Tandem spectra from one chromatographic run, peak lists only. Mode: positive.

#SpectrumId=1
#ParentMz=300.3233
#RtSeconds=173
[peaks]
• 162.9726=999
• 179.9625=676
• 249.2403=511
• 274.2238=451
• 213.0350=428
• 256.0197=420
• 263.7297=420
• 142.9484=376
• 154.0280=376
• 222.1419=376
• 235.1624=361
• 241.0756=361
• 145.0980=353
• 208.1624=338
END

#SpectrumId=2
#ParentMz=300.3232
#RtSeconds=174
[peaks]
• 162.9690=999
• 238.1733=922
• 149.0956=768
• 214.9129=768
• 264.7359=768
• 251.9469=756
• 220.9687=717
• 239.0557=704
• 219.0996=692
• 251.1198=692
• 209.1198=679
• 288.2721=679
• 260.0738=666
• 280.1687=653
END

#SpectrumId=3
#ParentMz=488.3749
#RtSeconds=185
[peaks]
• 470.2807=999
• 413.2617=824
• 430.3050=281
• 198.0930=267
• 369.3022=267
• 332.0362=262
• 375.2122=262
• 452.2949=262
• 412.2862=257
• 400.8461=247
• 314.9228=238
• 361.1433=238
• 471.2940=238
• 235.1300=233
END

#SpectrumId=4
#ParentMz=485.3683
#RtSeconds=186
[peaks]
• 467.3166=999
• 413.2660=863
• 435.2425=726
• 483.2495=659
• 470.2887=647
• 219.1059=590
• 291.9267=568
• 324.0084=568
• 361.1622=568
• 236.1811=545
• 351.1372=545
• 226.0871=533
• 137.0915=511
• 288.1067=511
END

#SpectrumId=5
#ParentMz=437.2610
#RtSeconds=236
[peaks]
• 357.2020=999
• 309.9101=685
• 396.9311=628
• 183.1120=616
• 251.0919=616
• 174.0534=581
• 361.8780=558
• 415.0774=546
• 332.8957=511
• 361.2232=500
• 153.0541=488
• 286.8618=476
• 133.1034=465
• 295.0847=465
END

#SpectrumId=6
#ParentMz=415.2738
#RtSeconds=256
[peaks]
• 383.1837=999
• 269.1492=576
• 398.2050=189
• 323.1597=186
• 384.1837=182
• 413.1662=158
• 328.1620=148
• 213.0802=128
• 327.1543=107
• 385.1811=92
• 201.1666=85
• 326.6577=85
• 358.2365=82
• 307.2070=81
END

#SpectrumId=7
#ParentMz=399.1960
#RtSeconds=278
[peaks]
• 367.1051=999
• 368.1117=400
• 324.0900=340
• 308.0913=317
• 397.2193=278
• 279.0926=275
• 340.1219=271
• 280.0935=217
• 339.1104=204
• 307.0872=187
• 306.0824=178
• 278.0842=171
• 323.1111=164
• 366.1006=164
END

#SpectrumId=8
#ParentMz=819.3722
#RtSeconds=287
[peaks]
• 421.1157=999
• 422.1179=349
• 420.1103=158
• 423.1290=119
• 686.7880=67
• 581.3306=63
• 721.7416=63
• 547.8369=55
• 690.7056=55
• 199.0349=54
• 534.7323=54
• 420.0092=53
• 349.2146=52
• 737.9911=52
END

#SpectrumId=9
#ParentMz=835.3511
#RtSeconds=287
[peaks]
• 437.0882=999
• 438.0921=352
• 439.0905=115
• 440.0854=77
• 756.2321=72
• 389.2388=64
• 376.0137=61
• 441.2968=59
• 442.3180=59
• 529.3884=59
• 725.4037=57
• 151.1439=56
• 407.0577=55
• 421.0786=55
END

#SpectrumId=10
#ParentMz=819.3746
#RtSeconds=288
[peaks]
• 421.1156=999
• 420.1039=370
• 422.1200=318
• 423.1161=176
• 721.0150=93
• 332.7904=76
• 318.3720=74
• 424.1354=68
• 453.1148=68
• 267.2579=64
• 339.2005=60
• 593.7732=58
• 578.9244=56
• 293.2063=53
END

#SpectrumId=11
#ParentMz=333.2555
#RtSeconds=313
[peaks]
• 246.1580=999
• 247.1619=147
• 205.1150=117
• 216.1042=117
• 188.0733=107
• 278.1433=98
• 83.1022=93
• 221.1134=90
• 316.1915=90
• 298.1757=86
• 284.8956=84
• 209.1154=81
• 191.1071=80
• 136.0468=77
END

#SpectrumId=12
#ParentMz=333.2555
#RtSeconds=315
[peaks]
• 246.1573=999
• 331.1853=188
• 313.1732=172
• 278.1463=153
• 247.1651=136
• 191.1206=135
• 258.2723=111
• 205.1156=94
• 209.1134=91
• 291.2018=86
• 271.1468=81
• 276.0025=81
• 145.1121=72
• 245.1484=70
END

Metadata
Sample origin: Cyanobacteria
MS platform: maXis
Preparation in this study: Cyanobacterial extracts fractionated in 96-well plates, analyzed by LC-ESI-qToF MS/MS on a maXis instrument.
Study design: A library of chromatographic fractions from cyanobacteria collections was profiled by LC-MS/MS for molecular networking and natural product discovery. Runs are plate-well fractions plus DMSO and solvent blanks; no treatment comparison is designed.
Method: LC-ESI-qToF MS/MS, maXis
Dataset: Cyanobacteria
